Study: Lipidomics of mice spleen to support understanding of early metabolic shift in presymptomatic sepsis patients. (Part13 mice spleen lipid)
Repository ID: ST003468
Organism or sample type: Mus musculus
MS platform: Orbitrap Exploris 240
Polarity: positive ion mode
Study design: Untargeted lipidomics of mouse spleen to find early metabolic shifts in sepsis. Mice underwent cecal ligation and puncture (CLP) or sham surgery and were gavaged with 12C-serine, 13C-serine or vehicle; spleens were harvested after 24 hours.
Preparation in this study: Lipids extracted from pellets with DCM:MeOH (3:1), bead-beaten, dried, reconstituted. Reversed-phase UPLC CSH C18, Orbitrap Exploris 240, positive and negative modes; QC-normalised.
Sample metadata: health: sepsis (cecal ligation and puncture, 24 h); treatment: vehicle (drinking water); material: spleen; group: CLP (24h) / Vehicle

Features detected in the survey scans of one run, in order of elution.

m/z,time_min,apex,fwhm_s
838.785,16.38,3.3e5,5
852.800,16.39,6.3e5,5
822.754,16.39,6.1e5,7
1499.409,16.39,4.9e5,3
1498.411,16.39,3.2e5,3
878.816,16.41,3.1e5,7
848.770,16.42,7.8e5,6
904.833,16.42,3.6e5,6
874.786,16.44,9.6e5,5
900.802,16.44,7.8e5,5
879.742,16.44,4.9e5,5
930.849,16.44,4.8e5,5
956.865,16.44,3.5e5,5
895.715,16.44,2.8e5,5
892.827,16.45,7.6e5,5
905.757,16.45,3.6e5,5
1174.331,16.47,1.6e6,3
1010.307,16.50,5.0e5,4
1128.990,16.52,4.5e5,3
810.755,16.54,6.5e5,8
866.818,16.54,3.9e5,9
815.710,16.54,3.6e5,8
1211.340,16.57,9.5e5,4
1047.817,16.61,7.7e5,3
1047.316,16.61,3.3e5,4
1248.850,16.66,1.6e6,3
1248.350,16.67,6.6e5,3
850.786,16.68,1.5e6,5
855.741,16.68,7.1e5,5
845.700,16.68,4.3e5,5
871.715,16.68,3.6e5,5
824.770,16.69,1.9e6,5
880.833,16.69,1.1e6,5
876.801,16.69,1.0e6,5
902.817,16.69,9.8e5,5
829.726,16.69,9.7e5,5
906.848,16.69,8.3e5,5
932.864,16.69,5.3e5,5
881.757,16.69,5.3e5,5
958.880,16.69,5.1e5,5
907.773,16.69,5.0e5,5
866.818,16.69,4.1e5,5
892.832,16.69,3.0e5,5
923.746,16.69,2.6e5,5
1084.827,16.71,5.9e5,3
1285.359,16.75,4.8e5,3
1322.869,16.83,1.0e6,3
838.786,16.83,4.7e5,8
894.849,16.83,4.0e5,7
1322.369,16.83,3.2e5,3
960.890,16.84,8.2e5,4
1337.262,16.86,3.9e5,5
1338.277,16.87,3.7e6,4
675.678,16.87,2.7e6,4
1332.318,16.87,8.4e5,4
680.634,16.87,8.3e5,4
1354.251,16.87,6.3e5,5
1026.996,16.87,4.5e5,4
1316.294,16.87,3.8e5,4
700.599,16.87,3.7e5,8
1326.279,16.88,7.0e5,3
1331.232,16.88,4.1e5,4
696.608,16.88,2.7e5,5
1359.878,16.92,6.1e5,3
878.817,16.96,5.6e5,5
857.757,16.96,4.3e5,5
934.879,16.96,3.3e5,5
883.773,16.96,2.6e5,5
852.802,16.97,8.7e5,5
908.865,16.97,5.8e5,5
904.832,16.97,2.7e5,5
1396.888,16.99,4.6e5,3
1028.953,17.19,4.1e5,5
936.896,17.21,4.3e5,5
880.833,17.22,6.1e5,5
885.789,17.22,3.0e5,5
908.864,17.45,4.0e5,5
964.927,17.45,2.9e5,5
1195.124,17.78,8.4e5,4
1263.187,18.03,1.6e6,4
1284.116,18.03,3.5e5,4
1331.250,18.24,4.6e5,4
371.240,19.50,4.2e5,246
228.105,19.94,8.0e5,188
216.923,20.96,3.4e5,193
360.363,20.99,2.5e6,6
304.300,20.99,6.0e5,4
721.579,20.99,5.0e5,298
368.425,20.99,4.8e5,3
810.602,20.99,3.7e5,2
332.331,20.99,3.3e5,4
752.561,20.99,2.9e5,3
295.957,21.00,6.5e5,6
217.105,21.00,3.1e5,122
226.952,21.02,1.4e6,9
362.926,21.02,4.4e5,7
430.914,21.03,5.9e5,7
272.944,21.03,4.6e5,8
498.901,21.03,3.8e5,6
566.889,21.03,3.3e5,6
395.411,21.03,2.8e5,3
634.876,21.03,2.6e5,4
288.922,21.04,8.0e5,12
424.897,21.04,3.0e5,7
